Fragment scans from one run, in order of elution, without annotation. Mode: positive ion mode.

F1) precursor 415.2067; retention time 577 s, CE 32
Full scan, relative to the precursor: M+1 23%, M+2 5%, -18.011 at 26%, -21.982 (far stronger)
81.0702 | 1
84.0804 | 1
116.9919 | 1
173.0556 | 2
299.1232 | 5
361.1293 | 1
375.2166 | 2
379.1898 | 6
397.1988 | 44
415.2062 | 100

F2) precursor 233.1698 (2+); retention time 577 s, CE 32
55.0545 | 32
83.0855 | 43
84.0807 | 28
173.0488 | 36
174.1203 | 100
201.0458 | 48
215.1598 | 29
219.0211 | 19
321.2541 | 19
365.2434 | 27

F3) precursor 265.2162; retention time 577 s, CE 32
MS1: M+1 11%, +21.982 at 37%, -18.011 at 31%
67.0548 | 35
81.0701 | 65
95.0856 | 100
109.1014 | 54
123.1171 | 24
135.1180 | 14
202.9862 | 18
220.9975 | 22
237.9094 | 14
251.0078 | 13

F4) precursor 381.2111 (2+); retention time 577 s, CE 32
74.5686 | 23
81.0703 | 26
84.0806 | 29
99.0813 | 34
299.2055 | 31
317.2249 | 31
335.2454 | 48
373.1724 | 34
391.1852 | 100
409.1851 | 37

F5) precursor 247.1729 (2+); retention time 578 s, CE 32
55.0546 | 40
83.0856 | 57
114.1027 | 72
174.1260 | 30
188.1232 | 100
188.6246 | 22
197.1290 | 51
229.1612 | 17
290.2114 | 41
349.2599 | 24

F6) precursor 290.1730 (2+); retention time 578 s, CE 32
70.0652 | 14
114.1027 | 11
230.1200 | 33
239.1209 | 16
244.1345 | 16
250.1677 | 18
272.1625 | 51
272.6629 | 16
281.1680 | 100
281.6684 | 32

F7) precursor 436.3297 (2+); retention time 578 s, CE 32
84.0808 | 36
112.1122 | 60
336.1448 | 28
409.3141 | 17
409.8098 | 21
418.3208 | 38
418.8129 | 23
426.8180 | 18
427.3244 | 100
427.8250 | 46

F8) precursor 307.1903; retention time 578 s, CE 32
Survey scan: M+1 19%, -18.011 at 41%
67.0545 | 21
81.0701 | 22
131.0856 | 20
149.0597 | 34
195.0651 | 46
243.1740 | 38
247.1701 | 20
271.1695 | 45
289.1803 | 100
307.1945 | 96

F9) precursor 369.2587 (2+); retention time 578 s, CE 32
72.0811 | 29
81.0701 | 42
99.0802 | 27
213.1287 | 28
234.1494 | 44
297.1844 | 39
305.2216 | 55
387.2996 | 24
388.2846 | 24
405.3116 | 100

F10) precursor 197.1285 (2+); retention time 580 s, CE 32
72.9373 | 20
104.9638 | 36
105.9349 | 36
132.9587 | 74
136.9540 | 34
149.9615 | 33
150.9657 | 100
168.9742 | 20
174.1258 | 37
188.1233 | 45

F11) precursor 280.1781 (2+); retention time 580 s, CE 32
67.0544 | 5
81.0702 | 6
84.0809 | 54
85.0652 | 4
271.1763 | 6
271.6700 | 4
280.1786 | 100
316.2272 | 8
395.2326 | 5
431.2542 | 14

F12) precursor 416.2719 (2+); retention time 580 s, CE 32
81.0698 | 33
84.0806 | 36
145.1014 | 89
147.1155 | 32
298.1081 | 100
339.2351 | 25
348.2455 | 39
357.2462 | 27
389.2524 | 28
398.1855 | 58

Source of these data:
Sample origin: Homo sapiens
Acquired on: Thermo Q Exactive HF-X Orbitrap
This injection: material: seminal plasma; clinical group: low semen quality; birth outcome: Live birth; seminal quality: LSQ
Data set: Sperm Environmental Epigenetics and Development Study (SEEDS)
